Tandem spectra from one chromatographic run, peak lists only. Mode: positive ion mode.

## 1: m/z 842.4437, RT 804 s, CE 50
strong (>30%): 110.071
medium (5-30%): 129.101 209.030 246.735 716.813

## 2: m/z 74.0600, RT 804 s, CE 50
strong (>30%): 46.065
medium (5-30%): 74.060

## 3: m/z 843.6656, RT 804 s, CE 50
strong (>30%): 409.381 409.709 418.109 431.452 434.524 458.935 477.150 496.296 523.594 590.552 603.771 625.821 680.556 720.930 734.704 739.149 773.139 828.480

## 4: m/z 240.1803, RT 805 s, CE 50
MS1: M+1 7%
strong (>30%): 51.171 52.291 71.412 85.992 89.240 133.320

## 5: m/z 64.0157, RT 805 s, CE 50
strong (>30%): 40.950 42.006 42.283 42.858 45.380 45.630 46.041 47.152 47.718 47.862 47.933 52.222 53.032 54.015 55.440 56.029 57.596 58.478 58.579 59.058 61.324 62.123

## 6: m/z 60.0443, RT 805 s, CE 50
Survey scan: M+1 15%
strong (>30%): 43.018 60.044
weak (<5%): 42.034

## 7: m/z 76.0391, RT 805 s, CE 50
strong (>30%): 45.744 76.039

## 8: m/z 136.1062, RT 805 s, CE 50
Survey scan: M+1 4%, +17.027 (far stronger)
strong (>30%): 89.097
medium (5-30%): 136.106

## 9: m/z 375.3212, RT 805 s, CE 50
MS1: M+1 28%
strong (>30%): 60.871 62.610 69.407 92.788 97.466 179.021 202.131 210.634 223.673 263.459

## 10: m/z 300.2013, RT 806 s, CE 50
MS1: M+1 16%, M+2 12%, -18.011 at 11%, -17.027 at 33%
strong (>30%): 55.894 70.143 114.691 143.692 228.424

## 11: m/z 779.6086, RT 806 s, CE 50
strong (>30%): 543.731 585.402 599.358 720.633

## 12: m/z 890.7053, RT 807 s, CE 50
strong (>30%): 435.818 547.600 637.345 654.360 749.444 767.436 820.489 821.430

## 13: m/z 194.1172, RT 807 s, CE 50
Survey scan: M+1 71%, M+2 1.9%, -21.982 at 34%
strong (>30%): 135.044 194.117
medium (5-30%): 58.065 107.049

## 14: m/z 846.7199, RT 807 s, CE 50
strong (>30%): 401.669 846.722

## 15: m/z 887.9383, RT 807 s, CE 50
strong (>30%): 110.071 111.590 114.354 228.423 398.735

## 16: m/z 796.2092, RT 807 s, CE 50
strong (>30%): 84.081 110.072 563.633
medium (5-30%): 153.990

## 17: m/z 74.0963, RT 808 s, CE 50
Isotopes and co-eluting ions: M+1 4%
strong (>30%): 74.096
medium (5-30%): 46.065

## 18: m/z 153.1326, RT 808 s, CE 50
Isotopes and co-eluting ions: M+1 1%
strong (>30%): 89.097
medium (5-30%): 136.106

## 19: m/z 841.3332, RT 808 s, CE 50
strong (>30%): 484.882 524.246 553.314 637.349 650.342 654.370 762.418 767.444 838.158

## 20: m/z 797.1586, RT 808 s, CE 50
strong (>30%): 564.313 654.355

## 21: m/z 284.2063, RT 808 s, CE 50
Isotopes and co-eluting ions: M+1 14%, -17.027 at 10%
strong (>30%): 53.604 105.134 180.637 228.421 280.076

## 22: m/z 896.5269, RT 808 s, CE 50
strong (>30%): 479.888 608.989 763.855

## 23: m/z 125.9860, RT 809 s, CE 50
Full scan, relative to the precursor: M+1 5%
strong (>30%): 84.960 108.045

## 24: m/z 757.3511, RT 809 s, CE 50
strong (>30%): 654.358 709.356

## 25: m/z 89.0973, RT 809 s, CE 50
strong (>30%): 89.097
medium (5-30%): 41.064 48.030 59.060

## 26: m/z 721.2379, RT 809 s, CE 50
strong (>30%): 84.081 86.096 110.071 129.102 218.876 399.384

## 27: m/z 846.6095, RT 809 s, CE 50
strong (>30%): 846.636 846.958 2196.986 4275.099 4603.162

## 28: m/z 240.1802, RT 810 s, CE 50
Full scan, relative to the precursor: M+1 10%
strong (>30%): 54.784 76.031 89.060 91.788 218.701

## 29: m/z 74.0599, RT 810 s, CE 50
strong (>30%): 46.065
medium (5-30%): 74.060

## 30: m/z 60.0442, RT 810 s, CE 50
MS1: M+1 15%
strong (>30%): 43.018 60.044
weak (<5%): 42.034

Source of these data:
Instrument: Thermo Orbitrap Exploris 240
Run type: pooled QC
This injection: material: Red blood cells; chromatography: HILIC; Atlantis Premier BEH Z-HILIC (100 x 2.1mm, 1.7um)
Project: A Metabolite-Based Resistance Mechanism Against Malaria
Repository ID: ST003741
